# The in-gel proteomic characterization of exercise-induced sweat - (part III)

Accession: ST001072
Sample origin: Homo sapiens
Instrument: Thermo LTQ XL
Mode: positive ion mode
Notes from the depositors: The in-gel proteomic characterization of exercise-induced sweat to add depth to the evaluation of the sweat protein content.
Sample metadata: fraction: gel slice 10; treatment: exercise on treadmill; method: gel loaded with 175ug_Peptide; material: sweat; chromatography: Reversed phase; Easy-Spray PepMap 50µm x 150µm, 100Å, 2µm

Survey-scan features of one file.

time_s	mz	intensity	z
3629	357.148	1.8e3	-
3629	531.144	1.4e3	1
3629	368.992	7.5e2	-
3629	402.964	6.1e2	-
3629	358.205	5.3e2	-
3635	388.340	1.3e3	-
3635	971.615	1.2e3	-
3635	385.142	6.6e2	-
3635	513.133	6.5e2	-
3635	382.045	3.1e2	-
3638	353.248	1.1e3	-
3638	368.340	2.9e2	-
3644	383.157	2.2e3	-
3644	364.253	6.1e2	-
3645	401.167	2.0e3	-
3645	387.152	1.1e3	-
3645	397.136	8.5e2	-
3645	383.277	7.7e2	-
3645	381.250	7.3e2	-
3645	410.168	6.9e2	-
3645	395.229	6.2e2	-
3645	413.078	5.3e2	-
3645	379.234	5.2e2	-
3645	393.280	5.0e2	-
3645	682.857	3.8e2	-
3646	369.141	1.8e3	-
3646	733.897	1.7e3	2
3646	424.183	1.3e3	-
3646	406.173	9.2e2	-
3646	842.510	8.7e2	-
3646	1106.560	7.9e2	-
3646	392.158	7.9e2	-
3646	489.056	7.2e2	-
3646	475.004	6.1e2	-
3646	390.299	5.6e2	-
3646	369.250	4.3e2	-
3648	397.245	1.1e3	-
3648	361.026	1.1e3	-
3648	411.255	6.4e2	-
3648	383.266	6.3e2	-
3653	395.259	5.6e3	1
3653	397.275	4.3e3	-
3653	383.296	3.4e3	-
3653	379.265	2.2e3	-
3653	416.037	6.1e2	-
3659	457.272	3.9e3	-
3659	365.285	3.1e3	1
3659	376.298	1.8e3	-
3659	367.301	1.4e3	-
3669	1113.383	8.6e3	-
3669	360.324	4.1e3	-
3669	1403.228	2.0e3	-
3679	1112.783	9.6e3	-
3679	1394.477	9.3e3	2
3679	991.522	6.1e3	1
3679	1045.565	5.2e3	1
3679	1398.726	4.7e3	2
3679	1121.781	3.7e3	-
3679	664.342	3.6e3	-
3679	1398.477	3.5e3	2
3679	932.481	3.5e3	-
3679	1400.473	2.7e3	-
3679	590.326	2.4e3	-
3689	1118.981	8.2e3	1
3689	1119.782	7.8e3	-
3689	1119.180	7.7e3	1
3689	551.258	7.6e3	-
3689	1112.582	7.4e3	1
3689	1390.478	6.3e3	2
3689	1119.582	5.9e3	-
3689	413.267	5.9e3	-
3689	1201.691	4.2e3	1
3689	437.215	3.4e3	-
3699	1120.565	4.5e3	1
3699	758.416	4.1e3	-
3699	1118.781	3.5e3	-
3699	1521.893	2.7e3	-
3699	850.442	2.1e3	-
3704	1177.585	3.9e3	1
3704	1024.539	2.5e3	-
3704	666.285	2.5e3	-
3704	1122.180	2.3e3	-
3704	467.205	2.0e3	-
3708	682.857	2.1e3	-
3711	1122.384	2.4e3	-
3716	357.148	2.4e3	-
3717	367.993	4.0e3	-
3717	419.995	2.9e3	-
3719	371.163	3.7e3	-
3721	374.854	2.2e3	-
3726	374.904	1.8e3	-
3726	401.985	1.2e3	-
3729	475.004	1.8e3	-
3739	350.877	2.3e3	-
3739	1521.868	1.6e3	-
3740	370.883	3.3e3	-
3744	352.885	9.0e2	-
3745	371.945	2.1e3	-
3745	366.989	1.4e3	-
3748	376.900	6.6e3	-
3754	374.831	1.0e3	-
3757	477.780	9.8e2	-
3764	374.831	1.3e3	-
3766	682.854	1.1e3	-
3767	372.836	9.0e2	-
3771	356.894	1.1e3	-
3786	369.123	1.5e3	-
3795	401.789	1.1e3	-
3795	356.894	8.1e2	-
3798	359.789	8.5e2	-
3805	452.809	9.6e2	-
3805	412.793	9.1e2	-
3805	577.127	8.4e2	-
3815	374.904	9.1e2	-
3818	362.838	8.7e2	-
3821	372.793	6.9e2	-
3821	392.865	5.7e2	-
3823	505.106	7.9e2	-
3826	368.813	5.5e2	-
